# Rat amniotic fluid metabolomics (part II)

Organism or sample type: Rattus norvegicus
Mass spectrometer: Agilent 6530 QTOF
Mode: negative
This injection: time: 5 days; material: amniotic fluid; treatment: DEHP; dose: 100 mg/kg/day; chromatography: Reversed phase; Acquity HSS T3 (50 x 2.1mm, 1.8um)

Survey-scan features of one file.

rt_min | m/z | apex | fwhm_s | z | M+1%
10.19 | 170.942 | 1.0e3 | 10 | - | -
10.24 | 215.032 | 9.4e2 | 24 | - | -
10.29 | 130.962 | 1.3e3 | 4 | - | -
10.31 | 235.924 | 1.2e3 | 12 | - | -
10.35 | 304.914 | 1.9e3 | 178 | - | -
10.36 | 152.979 | 1.1e3 | 11 | - | -
10.40 | 221.946 | 1.6e3 | 49 | - | -
10.40 | 868.390 | 1.5e3 | 5 | 2 | 85
10.40 | 261.134 | 1.4e3 | 5 | - | -
10.40 | 238.931 | 1.0e3 | 122 | - | -
10.41 | 238.073 | 9.3e2 | 5 | - | -
10.43 | 136.862 | 1.0e3 | 39 | - | -
10.48 | 230.955 | 1.0e3 | 33 | - | -
10.50 | 221.946 | 1.4e3 | 12 | - | -
10.50 | 239.902 | 9.3e2 | 15 | - | -
10.52 | 152.979 | 9.7e2 | 20 | - | -
10.53 | 372.901 | 1.1e3 | 64 | - | -
10.57 | 146.937 | 9.6e2 | 61 | - | -
10.63 | 316.946 | 9.5e2 | 19 | - | -
10.64 | 265.850 | 1.0e3 | 19 | - | -
10.65 | 256.954 | 1.0e3 | 11 | - | -
10.67 | 317.114 | 2.0e3 | 5 | 1 | 27
10.67 | 110.976 | 1.1e3 | 37 | - | -
10.72 | 221.947 | 1.3e3 | 7 | - | -
10.72 | 219.847 | 9.4e2 | 70 | - | -
10.75 | 363.182 | 1.2e3 | 5 | - | -
10.75 | 161.045 | 9.6e2 | 11 | - | -
10.77 | 209.078 | 3.7e3 | 5 | - | -
10.77 | 271.049 | 1.2e3 | 5 | - | -
10.78 | 277.067 | 9.7e2 | 5 | - | -
10.85 | 178.975 | 1.7e3 | 64 | - | -
10.85 | 161.047 | 9.3e2 | 8 | - | -
10.90 | 160.842 | 1.1e3 | 61 | - | -
10.92 | 159.102 | 1.9e3 | 6 | - | -
10.94 | 239.903 | 1.4e3 | 25 | - | -
10.94 | 257.819 | 1.1e3 | 37 | - | -
10.95 | 232.915 | 1.8e3 | 109 | - | -
10.96 | 207.050 | 9.3e2 | 25 | - | -
10.97 | 130.960 | 1.6e3 | 51 | - | -
10.97 | 178.051 | 9.2e2 | 7 | - | -
10.98 | 378.921 | 9.4e2 | 5 | - | -
11.03 | 232.918 | 1.3e3 | 3 | - | -
11.08 | 130.959 | 1.4e3 | 7 | - | -
11.09 | 171.102 | 4.3e3 | 8 | 1 | 14
11.09 | 317.114 | 1.3e3 | 5 | - | -
11.10 | 230.955 | 1.0e3 | 34 | - | -
11.10 | 203.127 | 9.5e2 | 5 | - | -
11.12 | 211.098 | 2.5e3 | 5 | - | -
11.14 | 205.839 | 1.0e3 | 81 | - | -
11.20 | 257.818 | 9.5e2 | 6 | - | -
11.22 | 130.956 | 1.4e3 | 9 | - | -
11.27 | 239.903 | 9.9e2 | 6 | - | -
11.28 | 175.959 | 1.2e3 | 161 | - | -
11.30 | 130.958 | 1.5e3 | 13 | - | -
11.35 | 956.974 | 9.4e2 | 56 | - | -
11.37 | 230.955 | 1.1e3 | 50 | - | -
11.39 | 219.845 | 1.0e3 | 10 | - | -
11.42 | 265.851 | 9.8e2 | 47 | - | -
11.43 | 197.021 | 9.4e2 | 32 | - | -
11.46 | 178.975 | 1.8e3 | 94 | - | -
11.55 | 600.389 | 3.9e3 | 5 | 1 | 37
11.55 | 146.939 | 1.2e3 | 17 | - | -
11.57 | 239.903 | 1.0e3 | 40 | - | -
11.58 | 213.083 | 1.5e3 | 5 | - | -
11.58 | 161.045 | 9.8e2 | 47 | - | -
11.67 | 256.954 | 1.1e3 | 102 | - | -
11.68 | 219.846 | 1.1e3 | 15 | - | -
11.69 | 253.050 | 1.3e3 | 6 | - | -
11.70 | 130.954 | 1.6e3 | 3 | - | -
11.73 | 159.102 | 3.9e3 | 5 | 1 | 13
11.81 | 130.957 | 1.7e3 | 15 | - | -
11.85 | 255.113 | 1.2e3 | 4 | - | -
11.85 | 300.902 | 1.2e3 | 86 | - | -
11.90 | 381.106 | 1.4e3 | 4 | - | -
11.93 | 347.150 | 3.7e3 | 5 | 1 | 19
11.96 | 265.850 | 1.2e3 | 33 | - | -
11.97 | 219.845 | 1.2e3 | 7 | - | -
11.97 | 238.932 | 9.3e2 | 46 | - | -
12.06 | 136.863 | 9.4e2 | 35 | - | -
12.12 | 215.869 | 1.1e3 | 78 | - | -
12.13 | 230.955 | 1.4e3 | 28 | - | -
12.14 | 967.006 | 3.2e3 | 6 | 1 | 23
12.14 | 957.969 | 1.9e3 | 33 | - | -
12.14 | 956.975 | 1.6e3 | 4 | - | -
12.15 | 173.081 | 1.0e3 | 6 | - | -
12.17 | 255.113 | 1.5e3 | 8 | - | -
12.18 | 331.129 | 1.9e3 | 5 | 1 | 25
12.19 | 265.851 | 1.2e3 | 46 | - | -
12.19 | 146.937 | 1.1e3 | 45 | - | -
12.23 | 272.150 | 3.5e3 | 7 | 1 | 17
12.26 | 239.903 | 1.0e3 | 22 | - | -
12.28 | 214.144 | 3.0e3 | 4 | 1 | 12
12.29 | 171.102 | 1.5e3 | 5 | - | -
12.41 | 300.904 | 1.0e3 | 24 | - | -
12.43 | 207.931 | 1.7e3 | 439 | - | -
12.48 | 131.071 | 2.4e3 | 5 | - | -
12.49 | 279.088 | 1.5e3 | 5 | - | -
12.49 | 170.943 | 9.4e2 | 74 | - | -
12.54 | 130.953 | 1.9e3 | 28 | - | -
12.54 | 215.868 | 1.2e3 | 18 | - | -
